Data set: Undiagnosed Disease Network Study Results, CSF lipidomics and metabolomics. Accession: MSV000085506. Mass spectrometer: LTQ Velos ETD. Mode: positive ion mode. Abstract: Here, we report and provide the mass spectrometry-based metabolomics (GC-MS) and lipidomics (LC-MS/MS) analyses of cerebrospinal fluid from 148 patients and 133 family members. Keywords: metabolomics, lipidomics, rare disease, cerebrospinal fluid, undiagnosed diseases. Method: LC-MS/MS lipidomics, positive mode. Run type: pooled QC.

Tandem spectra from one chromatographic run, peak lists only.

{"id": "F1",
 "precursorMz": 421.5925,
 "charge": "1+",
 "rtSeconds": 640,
 "x": [163.1803, 239.0323, 243.2226, 271.2731, 309.2908, 337.0819, 339.1347, 351.2870, 361.3579, 363.1596, 364.2261, 365.2153, 366.3019, 377.9818, 379.2187, 383.2138, 384.3640, 385.3595, 389.3819, 393.3592, 403.3560, 404.3204],
 "I": [3, 7, 2, 17, 7, 11, 4, 4, 4, 6, 2, 59, 7, 4, 2, 100, 13, 17, 5, 6, 36, 15]}

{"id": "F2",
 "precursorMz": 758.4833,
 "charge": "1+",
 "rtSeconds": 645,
 "x": [184.0731, 219.1741, 269.0596, 287.0869, 288.0891, 295.1092, 301.1011, 302.1043, 357.1639, 358.1674, 425.1876, 426.1890, 457.2164, 458.2190, 669.2740, 670.2781, 702.3088, 725.3384, 726.3425],
 "I": [3, 4, 10, 6, 3, 7, 9, 5, 41, 32, 6, 5, 31, 35, 6, 23, 5, 16, 100]}

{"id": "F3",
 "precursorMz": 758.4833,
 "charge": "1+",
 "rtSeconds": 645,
 "x": [457.2246, 458.3069, 505.3022, 669.4008, 670.3727, 701.2567, 702.2931, 703.3811, 725.3306, 726.3600, 727.3325, 741.6499],
 "I": [8, 8, 4, 2, 3, 17, 29, 5, 50, 100, 15, 3]}

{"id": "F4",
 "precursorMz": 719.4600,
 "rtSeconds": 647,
 "x": [135.0804, 191.1429, 192.1464, 193.1494, 551.1749, 607.2372, 663.2992],
 "I": [2, 16, 13, 3, 13, 100, 24]}

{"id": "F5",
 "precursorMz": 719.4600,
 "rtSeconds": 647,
 "x": [607.2042, 645.4747, 646.3393, 663.2442, 664.0253, 702.2988],
 "I": [11, 2, 9, 100, 2, 47]}

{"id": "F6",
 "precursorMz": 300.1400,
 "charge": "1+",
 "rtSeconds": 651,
 "x": [81.0979, 127.1369, 142.1060, 169.0992, 171.0997, 199.1240, 214.9425, 232.0921, 240.1761, 241.1263, 242.1367, 243.9764, 255.1226, 256.2480, 259.1957, 263.9394, 265.2398, 272.1365, 282.2818, 283.3412, 300.1440],
 "I": [3, 2, 2, 1, 2, 5, 3, 3, 3, 4, 3, 2, 2, 2, 4, 2, 2, 1, 22, 55, 100]}

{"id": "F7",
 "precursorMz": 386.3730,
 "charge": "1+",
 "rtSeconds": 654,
 "x": [107.0659, 249.1052, 256.1364, 257.1233, 279.3177, 282.0271, 283.2222, 294.2967, 312.0434, 326.1910, 327.2362, 331.2133, 333.2301, 341.2557, 344.2328, 345.3030, 350.1917, 354.3638, 368.2200, 369.2785, 377.8779, 382.3440],
 "I": [8, 8, 19, 100, 8, 7, 8, 10, 18, 17, 20, 27, 8, 8, 42, 25, 51, 11, 58, 62, 7, 19]}

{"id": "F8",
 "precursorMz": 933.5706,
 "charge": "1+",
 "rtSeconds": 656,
 "x": [163.1117, 214.0858, 219.1741, 256.0968, 270.1487, 312.1590, 326.2108, 368.2215, 385.1143, 399.1650, 441.1766, 455.2287, 497.2388, 547.2179, 561.2705, 603.2809, 617.3339, 653.2609, 659.3430, 709.3225, 765.3849, 821.4479],
 "I": [8, 3, 37, 8, 9, 42, 8, 48, 6, 4, 79, 7, 100, 36, 2, 61, 3, 3, 37, 9, 13, 7]}

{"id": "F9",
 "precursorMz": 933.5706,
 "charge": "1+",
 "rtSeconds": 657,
 "x": [497.2095, 659.3041, 715.3257, 765.3505, 821.3973, 876.9113, 877.5280, 878.2193],
 "I": [2, 14, 14, 4, 33, 11, 100, 2]}

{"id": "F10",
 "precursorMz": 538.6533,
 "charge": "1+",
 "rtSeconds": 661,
 "x": [131.1117, 132.0956, 132.1178, 146.1113, 206.1545, 207.1584, 238.1808],
 "I": [3, 43, 25, 52, 100, 2, 11]}

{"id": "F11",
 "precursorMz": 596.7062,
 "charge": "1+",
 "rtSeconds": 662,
 "x": [94.1078, 96.0817, 114.0522, 123.8911, 132.0948, 132.1171, 135.1101, 146.1111, 198.1167, 206.1544, 209.0881, 258.8431, 282.0071, 307.0685, 328.6809, 380.1340, 515.8907, 541.0511],
 "I": [12, 9, 11, 9, 29, 13, 11, 54, 11, 100, 10, 11, 11, 11, 12, 11, 10, 17]}

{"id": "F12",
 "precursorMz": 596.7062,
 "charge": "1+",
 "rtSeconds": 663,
 "x": [537.9005, 538.6949, 578.4897],
 "I": [15, 100, 2]}

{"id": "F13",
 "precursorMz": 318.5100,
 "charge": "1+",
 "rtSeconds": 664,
 "x": [95.1227, 96.1285, 113.1140, 124.1272, 143.1363, 159.1590, 215.0266, 240.2899, 267.7132, 286.3018],
 "I": [100, 14, 7, 9, 33, 23, 6, 7, 8, 9]}

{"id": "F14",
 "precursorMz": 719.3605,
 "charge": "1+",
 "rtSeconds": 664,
 "x": [495.1117, 551.1750, 607.2374, 663.2995, 719.3625],
 "I": [3, 26, 100, 12, 2]}

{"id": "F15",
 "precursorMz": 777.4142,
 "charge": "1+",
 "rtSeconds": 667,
 "x": [357.1736, 358.3590, 457.3044, 458.3760, 459.3433, 477.1720, 493.2886, 505.1061, 661.1365, 663.2950, 692.1800, 695.4683, 717.1497, 719.0213, 719.9975, 735.0703, 739.0991, 741.1268, 741.8356, 758.8393, 759.6362, 760.7042],
 "I": [8, 7, 12, 36, 30, 7, 9, 7, 6, 8, 37, 8, 38, 100, 11, 8, 10, 11, 11, 26, 38, 17]}

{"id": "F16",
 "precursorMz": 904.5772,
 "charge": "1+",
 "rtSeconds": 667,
 "x": [100.1377, 108.0074, 115.8574, 117.0922, 118.9034, 133.0858, 150.0275, 177.1118, 266.1666, 269.9813, 326.2635, 342.0717, 431.2278, 464.9956, 468.1735, 544.5306, 600.3060, 686.3398, 712.5110, 801.3735, 882.4156, 886.7098],
 "I": [9, 9, 10, 11, 9, 100, 9, 16, 9, 11, 9, 11, 10, 14, 81, 10, 12, 62, 10, 11, 10, 10]}

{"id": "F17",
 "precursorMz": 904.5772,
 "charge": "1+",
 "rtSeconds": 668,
 "x": [341.3016, 385.3372, 468.2103, 524.3516, 620.3333, 635.4132, 686.3115, 687.2756, 799.8647, 800.5521, 819.2597, 820.0752, 822.8007, 843.7467, 845.0710, 846.5549, 847.3592, 856.6069, 868.3323, 886.0161, 886.8611, 887.6338],
 "I": [6, 5, 6, 3, 3, 5, 21, 9, 3, 13, 7, 4, 4, 6, 3, 6, 4, 16, 6, 3, 11, 100]}

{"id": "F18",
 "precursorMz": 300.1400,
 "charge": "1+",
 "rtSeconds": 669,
 "x": [69.0444, 138.1019, 139.0165, 163.0795, 168.1747, 169.9075, 185.0058, 187.1058, 194.2307, 214.0176, 237.2019, 241.1797, 244.2496, 245.1962, 247.0633, 263.0318, 264.0173, 265.2647, 282.3037, 283.2452],
 "I": [3, 9, 39, 5, 8, 6, 10, 12, 8, 10, 3, 15, 5, 4, 10, 13, 25, 5, 88, 100]}

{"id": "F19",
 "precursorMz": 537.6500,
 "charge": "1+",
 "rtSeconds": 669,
 "x": [131.0893, 131.1117, 132.0956, 132.1180, 145.1051, 146.1114, 164.1439, 205.1483, 206.1546, 220.1130, 237.1747, 238.1809],
 "I": [12, 11, 46, 27, 14, 53, 2, 31, 100, 4, 4, 11]}

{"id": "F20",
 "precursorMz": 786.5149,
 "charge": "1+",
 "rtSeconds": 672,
 "x": [254.2464, 311.2267, 350.2252, 374.2748, 435.2559, 487.2410, 501.3793, 533.1467, 568.3998, 629.4905, 701.2988, 710.1334, 726.5807, 727.8732, 728.5106, 730.2103, 731.3534, 744.3953, 748.5287, 750.5135, 768.4090, 769.6143],
 "I": [4, 10, 4, 31, 6, 4, 5, 100, 13, 9, 4, 4, 6, 8, 19, 11, 6, 5, 11, 13, 15, 9]}

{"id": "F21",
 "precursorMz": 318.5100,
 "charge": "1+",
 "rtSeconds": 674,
 "x": [108.0193, 126.1558, 128.1701, 140.1257, 142.1507, 155.1183, 169.1646, 175.2260, 226.1740, 271.2008, 286.3007, 300.2048, 301.2187],
 "I": [56, 21, 31, 43, 23, 21, 21, 100, 35, 53, 41, 42, 59]}

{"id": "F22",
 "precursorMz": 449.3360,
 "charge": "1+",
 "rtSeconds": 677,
 "x": [101.1160, 109.0382, 126.9742, 131.0828, 141.1074, 164.9828, 182.9668, 263.0183, 267.2163, 291.3028, 329.1682, 365.2114, 389.2526, 391.2182, 393.0611, 403.3772, 405.3546, 413.1829, 417.2865, 431.2934, 432.3989, 440.6942],
 "I": [11, 12, 20, 12, 18, 42, 10, 8, 15, 13, 8, 10, 32, 19, 21, 13, 17, 9, 12, 100, 32, 14]}

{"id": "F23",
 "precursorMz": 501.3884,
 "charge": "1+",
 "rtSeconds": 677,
 "x": [99.0558, 143.0320, 445.2442, 483.3821],
 "I": [3, 100, 11, 4]}

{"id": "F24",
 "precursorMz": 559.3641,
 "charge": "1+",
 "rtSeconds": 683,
 "x": [293.0999, 381.3501, 442.9250, 447.2703, 458.2617, 468.3154, 483.2398, 485.2971, 487.8194, 496.9980, 499.2146, 501.0725, 503.3951, 515.3822, 516.3076, 523.2748, 524.3257, 532.6112, 540.4410, 541.4764, 542.4031, 559.3621],
 "I": [5, 9, 9, 7, 5, 5, 9, 13, 9, 5, 37, 47, 53, 10, 8, 24, 6, 5, 10, 89, 48, 100]}

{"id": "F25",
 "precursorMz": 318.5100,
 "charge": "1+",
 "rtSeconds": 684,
 "x": [95.1004, 170.1227, 224.2501, 276.2689, 300.3056],
 "I": [100, 5, 9, 7, 24]}

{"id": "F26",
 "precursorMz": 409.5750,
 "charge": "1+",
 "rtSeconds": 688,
 "x": [109.0978, 378.2653],
 "I": [100, 6]}

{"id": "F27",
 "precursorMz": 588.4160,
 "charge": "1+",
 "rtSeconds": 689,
 "x": [468.2754, 501.4002, 503.1605, 504.1688, 515.2018, 525.2707, 527.4868, 528.5260, 529.6122, 530.4943, 531.2156, 532.2574, 541.3888, 544.1993, 550.4332, 551.5766, 552.3458, 553.2382, 558.3120, 569.6027, 570.4070, 571.4215],
 "I": [14, 34, 44, 18, 37, 29, 17, 54, 20, 33, 77, 21, 14, 39, 18, 23, 75, 20, 20, 30, 71, 100]}

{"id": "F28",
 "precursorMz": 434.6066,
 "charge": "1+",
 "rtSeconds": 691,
 "x": [116.1006, 134.1334],
 "I": [2, 100]}

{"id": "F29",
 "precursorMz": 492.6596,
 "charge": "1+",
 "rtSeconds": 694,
 "x": [209.2364, 210.1479, 227.2733, 320.3710, 332.4010, 360.4226, 361.3876, 381.2595, 393.4116, 396.3477, 408.0159, 432.2433, 433.1974, 434.4756, 447.2037, 450.5174, 455.1928, 456.2833, 457.1760, 473.8271, 476.6650, 483.6781],
 "I": [7, 12, 10, 7, 8, 9, 7, 9, 7, 29, 10, 16, 82, 49, 25, 13, 72, 54, 100, 9, 10, 15]}

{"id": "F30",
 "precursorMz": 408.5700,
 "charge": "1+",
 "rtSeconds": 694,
 "x": [108.1042, 109.0856, 375.7012, 390.6830],
 "I": [44, 100, 36, 15]}

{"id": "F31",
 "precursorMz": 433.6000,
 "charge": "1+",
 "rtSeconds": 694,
 "x": [116.1006, 133.1273, 134.1334],
 "I": [2, 35, 100]}

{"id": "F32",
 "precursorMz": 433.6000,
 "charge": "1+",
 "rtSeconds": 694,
 "x": [133.1105, 134.0887, 135.0019, 397.2226, 414.6520, 416.2765],
 "I": [36, 100, 2, 3, 9, 4]}

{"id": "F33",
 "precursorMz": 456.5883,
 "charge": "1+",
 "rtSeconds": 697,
 "x": [323.2076, 341.1577, 382.1757, 383.2011, 397.2382, 439.2815],
 "I": [37, 3, 3, 5, 100, 3]}

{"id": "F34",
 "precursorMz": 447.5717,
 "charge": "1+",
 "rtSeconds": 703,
 "x": [104.0704, 105.0770, 128.0817, 147.0987, 148.1022],
 "I": [9, 3, 8, 100, 8]}

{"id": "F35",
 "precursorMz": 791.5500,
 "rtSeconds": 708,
 "x": [323.2254, 341.2358, 379.2521, 397.2624, 415.2725, 433.2387, 489.3102, 663.5233, 681.5330],
 "I": [100, 14, 3, 68, 29, 20, 2, 22, 54]}

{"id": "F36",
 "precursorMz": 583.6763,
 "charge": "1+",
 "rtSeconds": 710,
 "x": [219.2132, 283.0204, 311.2484, 436.5090, 489.5074, 493.5276, 499.2145, 501.0847, 510.3839, 511.2517, 519.4063, 520.6168, 524.5200, 525.6273, 526.3539, 527.3903, 538.9301, 548.4671, 551.5986, 554.0073, 565.3862, 566.5044],
 "I": [9, 3, 2, 5, 2, 6, 5, 2, 14, 3, 4, 2, 16, 79, 3, 9, 2, 4, 100, 6, 14, 18]}

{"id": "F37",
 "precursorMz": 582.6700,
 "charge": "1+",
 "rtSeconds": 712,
 "x": [164.9809, 381.2552, 396.8383, 437.4352, 461.2577, 497.3159, 503.4483, 508.3556, 509.3387, 517.0280, 519.3530, 522.2194, 524.3611, 525.5008, 526.3764, 546.9167, 550.4824, 552.0825, 555.0445, 563.1107, 564.1751, 565.4540],
 "I": [4, 6, 4, 6, 7, 14, 4, 7, 4, 5, 5, 19, 100, 10, 16, 13, 23, 5, 4, 6, 4, 56]}

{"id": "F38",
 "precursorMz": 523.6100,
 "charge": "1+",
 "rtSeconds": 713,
 "x": [133.0840, 134.0903, 136.1058, 162.1103, 163.0946, 163.1166, 164.1006, 164.1228, 173.0791, 191.0895, 191.1115, 192.0956, 192.1178, 204.0986, 205.1049, 206.1111, 207.1174, 223.1378, 224.1440, 504.5963, 505.6041, 523.6119],
 "I": [6, 5, 3, 5, 4, 49, 4, 60, 3, 4, 5, 5, 5, 13, 81, 100, 18, 25, 54, 6, 7, 4]}

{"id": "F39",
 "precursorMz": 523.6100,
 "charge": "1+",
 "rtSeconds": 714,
 "x": [163.1329, 164.1533, 204.1801, 205.1121, 206.1030, 207.1183, 223.1561, 224.1253, 490.7076, 491.5920, 503.7018, 504.6610, 505.6161],
 "I": [4, 4, 3, 16, 19, 4, 20, 41, 35, 100, 3, 18, 22]}

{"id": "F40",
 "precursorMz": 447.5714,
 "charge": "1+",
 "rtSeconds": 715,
 "x": [104.0704, 105.0771, 128.0818, 147.0987, 148.1023],
 "I": [9, 3, 7, 100, 14]}

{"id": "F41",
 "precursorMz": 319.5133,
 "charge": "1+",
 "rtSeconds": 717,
 "x": [95.1037, 121.1536, 137.1284, 149.1471, 163.1647, 165.1927, 179.2183, 189.2133, 193.1656, 205.2064, 207.1696, 219.2180, 221.2607, 223.2266, 235.2384, 237.2184, 249.2421, 261.2559, 263.2448, 277.2899, 301.2906, 302.1808],
 "I": [19, 4, 13, 5, 3, 4, 4, 5, 3, 4, 7, 12, 7, 3, 6, 3, 5, 3, 9, 4, 100, 5]}

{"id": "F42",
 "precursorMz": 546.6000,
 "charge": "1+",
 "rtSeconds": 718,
 "x": [529.3542],
 "I": [100]}

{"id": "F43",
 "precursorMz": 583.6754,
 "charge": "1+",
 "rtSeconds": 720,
 "x": [221.1676, 310.3675, 311.3691, 313.3154, 371.3049, 474.5149, 499.3088, 499.9478, 506.0179, 521.6357, 524.5112, 525.5678, 526.5155, 527.2651, 528.2313, 548.1797, 549.4936, 552.5410, 563.3295, 566.5755, 567.4559, 575.7508],
 "I": [8, 18, 12, 10, 18, 11, 13, 17, 11, 10, 36, 100, 46, 28, 9, 12, 28, 16, 9, 24, 76, 15]}

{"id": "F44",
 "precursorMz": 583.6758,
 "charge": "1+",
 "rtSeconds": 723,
 "x": [121.0522, 219.0945, 257.1329, 372.4214, 453.3995, 493.5450, 496.3320, 498.5265, 505.5998, 523.2087, 524.1396, 525.6336, 526.4014, 527.3233, 539.4829, 547.9021, 551.4493, 557.7608, 565.3958, 566.5898, 567.4091, 571.7921],
 "I": [16, 64, 15, 11, 12, 20, 15, 13, 20, 12, 51, 100, 12, 33, 22, 24, 31, 12, 27, 18, 18, 27]}

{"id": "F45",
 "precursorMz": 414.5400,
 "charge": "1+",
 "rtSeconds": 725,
 "x": [104.0703, 105.0735, 114.0660, 115.0722, 128.0817, 146.0924, 147.0960, 148.0968, 189.0158, 285.2980, 301.1405, 302.1441],
 "I": [13, 3, 4, 88, 5, 100, 34, 7, 2, 3, 7, 8]}

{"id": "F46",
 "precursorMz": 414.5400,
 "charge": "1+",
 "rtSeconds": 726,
 "x": [104.0790, 115.0803, 146.0868, 147.0737, 148.1617, 301.1965, 302.1577],
 "I": [4, 100, 23, 10, 2, 6, 6]}

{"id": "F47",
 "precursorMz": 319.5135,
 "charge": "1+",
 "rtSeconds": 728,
 "x": [109.1498, 111.1030, 121.1296, 123.1603, 127.1642, 137.1357, 149.1510, 151.1418, 161.1913, 163.1001, 165.1291, 175.1983, 193.2308, 205.1047, 219.2007, 221.2005, 235.2276, 259.0642, 261.1336, 263.1849, 276.9251, 301.2776],
 "I": [12, 20, 8, 15, 11, 6, 6, 17, 7, 6, 13, 5, 12, 9, 8, 10, 12, 8, 5, 12, 5, 100]}

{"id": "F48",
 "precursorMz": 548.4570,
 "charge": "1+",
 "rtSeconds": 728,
 "x": [224.1450, 245.7775, 248.1137, 257.9818, 266.9135, 276.7833, 301.8421],
 "I": [74, 93, 100, 65, 56, 60, 58]}

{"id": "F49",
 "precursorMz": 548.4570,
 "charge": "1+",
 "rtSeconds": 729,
 "x": [186.1316, 237.2024, 247.2000, 248.0310, 351.3263, 463.0707, 463.8981, 485.4933, 488.3559, 489.4056, 490.4449, 494.5813, 510.8008, 511.8199, 512.5524, 516.4287, 518.3202, 529.3512, 530.4785, 531.4421, 537.0644, 539.9556],
 "I": [7, 18, 9, 15, 8, 28, 8, 11, 23, 40, 100, 7, 8, 14, 13, 35, 7, 22, 61, 81, 28, 10]}

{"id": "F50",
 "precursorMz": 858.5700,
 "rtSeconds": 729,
 "x": [579.2355, 638.4534, 639.4792, 640.4269, 740.2969, 769.4848, 773.0668, 773.8422, 798.4616, 799.8162, 800.7916, 801.5771, 802.5279, 814.0942, 815.0698, 820.4398, 822.4761, 826.3331, 828.7554, 840.4717, 841.5495, 849.5848],
 "I": [18, 26, 17, 17, 18, 14, 100, 35, 64, 50, 83, 25, 20, 20, 22, 19, 74, 27, 16, 83, 44, 16]}

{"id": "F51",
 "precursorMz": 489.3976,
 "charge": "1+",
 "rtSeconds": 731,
 "x": [133.0840, 134.0902, 136.1058, 162.1105, 163.0949, 163.1167, 164.1006, 190.1054, 191.1116, 192.0958, 204.0988, 205.1051, 206.1111, 222.1318, 223.1379, 428.3714, 429.3777, 470.3824, 471.3911],
 "I": [3, 4, 4, 20, 5, 65, 4, 3, 8, 4, 6, 100, 96, 2, 67, 6, 20, 3, 3]}

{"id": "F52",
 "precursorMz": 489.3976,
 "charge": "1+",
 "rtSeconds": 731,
 "x": [163.1405, 204.1003, 205.1265, 206.1139, 222.2457, 223.1356, 428.4143, 429.3941, 456.4229, 457.3715, 470.4201, 471.3826],
 "I": [4, 4, 27, 22, 10, 100, 8, 24, 31, 81, 14, 19]}

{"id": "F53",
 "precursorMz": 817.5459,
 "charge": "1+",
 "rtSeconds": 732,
 "x": [219.1508, 576.2714, 631.6431, 632.3648, 687.7625, 688.4315],
 "I": [9, 85, 13, 100, 3, 20]}

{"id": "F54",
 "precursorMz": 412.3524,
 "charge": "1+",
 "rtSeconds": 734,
 "x": [104.0440, 128.0768, 146.0594, 147.0980, 284.3524, 301.1283, 326.9553, 351.9523, 353.2229, 394.0711, 395.3128],
 "I": [14, 7, 100, 3, 5, 36, 2, 2, 3, 2, 3]}

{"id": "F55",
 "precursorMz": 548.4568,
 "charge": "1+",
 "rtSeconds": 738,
 "x": [282.1881, 320.1520, 404.8710, 415.2016, 429.2367, 437.2090, 451.3611, 462.9073, 472.5703, 474.3367, 488.2799, 489.2345, 490.3923, 491.0250, 505.4151, 513.0668, 516.3550, 522.0411, 530.3178, 531.5067, 540.1568, 542.3889],
 "I": [20, 19, 21, 21, 22, 21, 18, 43, 17, 27, 25, 70, 100, 32, 17, 43, 33, 18, 91, 83, 48, 22]}

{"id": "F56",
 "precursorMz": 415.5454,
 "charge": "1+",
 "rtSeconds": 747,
 "x": [115.0723],
 "I": [100]}

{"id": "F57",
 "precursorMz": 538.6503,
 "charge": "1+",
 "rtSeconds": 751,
 "x": [104.9866, 155.1648, 164.1239, 198.7961, 219.1208, 358.3974, 415.0909],
 "I": [51, 49, 100, 63, 56, 53, 60]}

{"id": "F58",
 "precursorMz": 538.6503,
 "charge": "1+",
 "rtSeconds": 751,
 "x": [219.0604, 220.0885, 238.0962, 281.1047, 282.2094, 283.0797, 452.9909, 454.0357, 464.4171, 475.3664, 478.2539, 479.3679, 480.5329, 481.2182, 493.7567, 495.0257, 501.9697, 503.9763, 505.0907, 506.6768, 520.4193, 521.3187],
 "I": [12, 10, 31, 11, 9, 10, 26, 22, 30, 9, 16, 35, 100, 20, 10, 11, 9, 9, 16, 48, 66, 61]}

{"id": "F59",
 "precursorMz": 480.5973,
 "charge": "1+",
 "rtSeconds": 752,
 "x": [122.0962, 123.1028, 167.9937, 180.1240],
 "I": [100, 11, 3, 41]}

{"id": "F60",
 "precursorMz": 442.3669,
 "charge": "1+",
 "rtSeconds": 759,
 "x": [257.1069, 297.2404, 306.2466, 309.2796, 313.1506, 316.2883, 357.0322, 358.0950, 360.8391, 367.3833, 368.4277, 369.2843, 381.9685, 383.0459, 384.1516, 385.1319, 386.2875, 398.6895, 406.1231, 410.4532, 424.3320, 425.3310],
 "I": [14, 8, 8, 7, 90, 10, 100, 17, 8, 13, 38, 88, 30, 13, 20, 53, 10, 14, 10, 7, 33, 63]}
